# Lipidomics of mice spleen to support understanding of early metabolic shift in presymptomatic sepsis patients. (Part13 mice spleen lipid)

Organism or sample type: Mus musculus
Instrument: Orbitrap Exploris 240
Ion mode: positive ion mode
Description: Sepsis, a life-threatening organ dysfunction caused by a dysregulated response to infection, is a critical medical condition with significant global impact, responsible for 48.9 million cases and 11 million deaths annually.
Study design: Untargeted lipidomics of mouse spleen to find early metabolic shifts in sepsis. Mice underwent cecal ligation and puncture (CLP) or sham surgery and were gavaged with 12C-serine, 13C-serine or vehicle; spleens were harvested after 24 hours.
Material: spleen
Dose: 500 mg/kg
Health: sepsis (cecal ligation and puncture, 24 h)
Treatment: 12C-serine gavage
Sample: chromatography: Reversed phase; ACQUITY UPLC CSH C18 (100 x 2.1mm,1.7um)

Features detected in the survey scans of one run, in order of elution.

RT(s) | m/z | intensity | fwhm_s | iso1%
396 | 897.585 | 2.1e5 | 4 | -
397 | 772.550 | 5.1e5 | 4 | -
397 | 776.519 | 3.2e5 | 4 | -
397 | 968.260 | 2.6e5 | 6 | -
397 | 970.259 | 2.2e5 | 5 | -
397 | 942.228 | 2.0e5 | 5 | -
398 | 706.539 | 9.5e5 | 7 | 46
398 | 812.545 | 9.1e5 | 6 | 44
398 | 913.197 | 8.3e5 | 21 | 83
398 | 722.511 | 6.9e5 | 5 | 44
398 | 718.537 | 6.9e5 | 8 | -
398 | 746.513 | 5.0e5 | 6 | 53
398 | 842.590 | 4.8e5 | 7 | 53
398 | 786.529 | 3.5e5 | 7 | -
398 | 836.544 | 3.3e5 | 12 | 42
398 | 718.579 | 2.9e5 | 5 | -
398 | 502.293 | 2.6e5 | 8 | -
398 | 214.918 | 3.4e5 | 14 | -
398 | 778.537 | 2.3e5 | 10 | -
398 | 401.739 | 2.3e5 | 2 | -
399 | 778.231 | 3.8e5 | 39 | -
399 | 331.248 | 3.6e5 | 8 | -
399 | 338.342 | 2.4e5 | 5 | -
399 | 307.950 | 2.2e5 | 5 | -
400 | 858.601 | 1.3e6 | 8 | 58
400 | 824.543 | 6.6e5 | 7 | 39
400 | 422.762 | 3.3e5 | 5 | -
400 | 820.586 | 2.7e5 | 4 | -
400 | 232.928 | 2.2e5 | 7 | -
400 | 754.535 | 2.2e5 | 3 | -
400 | 762.506 | 1.6e6 | 5 | 45
400 | 716.559 | 1.5e6 | 8 | 42
400 | 904.591 | 9.9e5 | 5 | 48
400 | 714.506 | 9.2e5 | 10 | 55
400 | 696.497 | 7.5e5 | 6 | 49
400 | 659.491 | 6.8e5 | 7 | 77
400 | 798.567 | 6.3e5 | 5 | 45
400 | 719.542 | 4.7e5 | 9 | -
400 | 770.530 | 3.9e5 | 5 | -
400 | 452.395 | 2.6e5 | 14 | -
400 | 391.778 | 2.4e5 | 7 | -
401 | 780.554 | 8.0e5 | 8 | 47
401 | 752.521 | 3.6e5 | 9 | -
401 | 439.997 | 3.3e5 | 3 | 77
401 | 887.564 | 2.3e5 | 4 | -
401 | 986.216 | 2.1e5 | 3 | -
402 | 730.030 | 7.7e5 | 4 | 61
402 | 704.514 | 6.3e5 | 7 | -
402 | 802.491 | 4.7e5 | 5 | -
402 | 774.545 | 2.8e5 | 7 | -
402 | 1001.269 | 2.8e5 | 7 | -
402 | 1067.839 | 2.2e5 | 3 | -
402 | 1081.817 | 8.0e5 | 3 | -
402 | 1073.834 | 4.0e5 | 3 | 88
402 | 1002.267 | 2.9e5 | 6 | -
402 | 804.490 | 2.9e5 | 17 | -
402 | 796.749 | 2.0e5 | 9 | -
403 | 203.086 | 7.3e5 | 7 | -
403 | 779.232 | 2.0e5 | 26 | -
404 | 1406.143 | 1.4e6 | 4 | 82
404 | 787.526 | 8.0e5 | 8 | 61
404 | 911.565 | 4.0e5 | 4 | -
404 | 841.526 | 3.8e5 | 7 | -
404 | 685.565 | 3.6e5 | 3 | -
404 | 1000.269 | 3.3e5 | 7 | -
404 | 236.168 | 2.7e5 | 16 | -
404 | 803.497 | 2.7e5 | 7 | -
404 | 388.254 | 2.2e5 | 63 | -
404 | 526.431 | 2.5e5 | 43 | -
404 | 870.480 | 2.3e5 | 7 | -
404 | 413.241 | 2.0e5 | 7 | -
405 | 741.527 | 2.0e6 | 8 | 38
405 | 928.591 | 1.4e6 | 5 | 53
405 | 371.241 | 4.9e5 | 13 | -
405 | 793.545 | 3.2e5 | 9 | -
405 | 855.514 | 2.7e5 | 9 | -
405 | 860.451 | 2.6e5 | 3 | -
405 | 823.524 | 2.4e5 | 6 | -
405 | 700.427 | 2.0e5 | 2 | -
406 | 830.562 | 6.6e5 | 9 | 37
406 | 864.229 | 3.5e5 | 7 | -
406 | 801.162 | 2.4e5 | 5 | 56
406 | 836.198 | 1.0e6 | 6 | 66
406 | 844.525 | 6.7e5 | 7 | -
406 | 790.577 | 3.4e5 | 12 | -
406 | 865.230 | 3.1e5 | 7 | 63
406 | 892.261 | 2.1e5 | 6 | -
407 | 865.624 | 2.1e5 | 3 | -
407 | 520.224 | 2.0e5 | 6 | -
408 | 896.538 | 1.9e5 | 5 | 43
408 | 640.231 | 6.1e5 | 7 | 56
408 | 845.530 | 3.6e5 | 7 | 49
409 | 829.554 | 1.6e6 | 8 | -
410 | 770.570 | 1.3e6 | 9 | 44
410 | 941.229 | 3.8e5 | 11 | 81
410 | 890.524 | 2.9e5 | 10 | 54
410 | 791.580 | 2.6e5 | 9 | -
411 | 772.528 | 1.6e6 | 7 | 56
411 | 912.197 | 9.9e5 | 22 | -
411 | 968.259 | 4.1e5 | 10 | 85
411 | 892.540 | 2.0e5 | 31 | -
411 | 728.520 | 8.8e5 | 9 | 46
411 | 910.218 | 3.0e5 | 19 | 78
412 | 940.227 | 4.5e5 | 9 | -
417 | 760.199 | 2.6e5 | 7 | -
417 | 761.201 | 2.3e5 | 6 | 71
418 | 680.480 | 5.3e5 | 7 | 50
419 | 812.544 | 4.5e5 | 9 | 45
419 | 760.628 | 2.5e5 | 8 | 55
419 | 987.217 | 2.6e5 | 11 | 99
421 | 790.538 | 3.9e5 | 8 | 51
421 | 737.641 | 3.2e5 | 7 | -
421 | 854.569 | 3.4e5 | 11 | 53
421 | 986.216 | 3.0e5 | 12 | -
422 | 858.526 | 7.1e5 | 7 | 51
422 | 874.491 | 4.7e5 | 9 | 50
423 | 688.218 | 3.2e5 | 9 | -
423 | 896.474 | 2.3e5 | 7 | 50
424 | 729.590 | 8.6e5 | 9 | 49
424 | 686.219 | 6.2e5 | 9 | -
425 | 687.220 | 4.4e5 | 9 | -
428 | 732.444 | 2.4e5 | 5 | -
429 | 819.610 | 2.0e5 | 10 | -
429 | 766.574 | 5.8e5 | 11 | 46
429 | 816.506 | 4.6e5 | 9 | 49
429 | 609.326 | 2.9e5 | 7 | -
429 | 776.291 | 2.4e5 | 7 | -
430 | 668.178 | 6.0e5 | 7 | 65
430 | 385.754 | 2.8e5 | 6 | -
430 | 355.070 | 2.4e5 | 5 | -
430 | 429.089 | 2.2e5 | 5 | -
430 | 733.626 | 2.0e5 | 6 | -
431 | 667.176 | 7.8e5 | 7 | -
431 | 785.286 | 3.6e5 | 6 | -
431 | 836.200 | 3.5e5 | 9 | -
431 | 733.472 | 2.7e5 | 9 | -
431 | 800.323 | 1.1e6 | 6 | 56
431 | 786.312 | 7.2e5 | 7 | 78
431 | 790.248 | 5.0e5 | 8 | 73
431 | 765.191 | 3.3e5 | 6 | 62
431 | 427.252 | 2.8e5 | 9 | -
431 | 625.299 | 2.4e5 | 7 | 46
431 | 604.371 | 2.4e5 | 6 | -
431 | 299.062 | 2.1e5 | 9 | -
432 | 771.272 | 2.8e5 | 6 | -
433 | 760.199 | 1.1e6 | 7 | 75
433 | 818.604 | 3.5e5 | 11 | -
433 | 738.508 | 3.3e5 | 8 | -
433 | 734.519 | 2.9e5 | 5 | -
433 | 838.199 | 2.7e5 | 7 | -
433 | 750.217 | 2.0e5 | 8 | -
433 | 837.199 | 2.5e5 | 7 | -
433 | 816.264 | 2.1e5 | 3 | -
434 | 925.513 | 7.8e5 | 7 | 65
434 | 931.528 | 3.8e5 | 4 | -
435 | 760.463 | 2.0e5 | 24 | -
435 | 454.462 | 6.4e5 | 7 | -
435 | 796.585 | 2.6e5 | 5 | -
436 | 909.546 | 1.8e6 | 7 | 47
436 | 742.576 | 8.1e5 | 9 | -
436 | 884.615 | 3.2e5 | 7 | -
436 | 736.567 | 3.0e5 | 11 | -
436 | 628.196 | 2.5e5 | 14 | -
437 | 840.625 | 5.1e5 | 12 | -
437 | 786.504 | 9.9e5 | 9 | -
437 | 794.059 | 7.2e5 | 7 | -
438 | 762.529 | 1.1e6 | 9 | -
438 | 805.051 | 1.0e6 | 6 | -
438 | 410.762 | 9.6e5 | 9 | 51
438 | 802.473 | 4.4e5 | 7 | -
438 | 855.662 | 4.4e5 | 8 | -
438 | 227.451 | 3.6e5 | 8 | -
438 | 837.605 | 3.1e5 | 4 | -
438 | 864.515 | 3.1e5 | 7 | -
438 | 780.050 | 3.0e5 | 9 | -
439 | 872.539 | 9.2e5 | 8 | -
439 | 783.450 | 7.9e5 | 7 | -
439 | 1192.829 | 7.6e5 | 5 | 78
439 | 1184.839 | 6.3e5 | 6 | 88
439 | 889.525 | 5.4e5 | 9 | -
439 | 787.508 | 5.3e5 | 8 | -
439 | 934.512 | 4.5e5 | 10 | -
439 | 1218.325 | 4.4e5 | 5 | 167
439 | 765.481 | 4.4e5 | 7 | -
439 | 862.507 | 4.2e5 | 9 | -
439 | 837.613 | 3.8e5 | 12 | -
439 | 570.459 | 2.9e5 | 5 | -
440 | 203.086 | 1.4e6 | 9 | -
440 | 866.525 | 1.3e6 | 8 | 62
440 | 801.544 | 1.1e6 | 5 | 103
440 | 930.608 | 7.8e5 | 8 | 61
440 | 793.558 | 6.8e5 | 7 | 80
440 | 966.528 | 6.1e5 | 5 | -
440 | 763.530 | 5.2e5 | 11 | -
440 | 938.532 | 4.7e5 | 9 | 56
440 | 743.579 | 4.4e5 | 9 | -
440 | 835.537 | 3.8e5 | 5 | -
440 | 841.624 | 5.8e5 | 10 | 60
440 | 729.589 | 5.2e5 | 7 | -
441 | 770.511 | 1.2e6 | 10 | 34
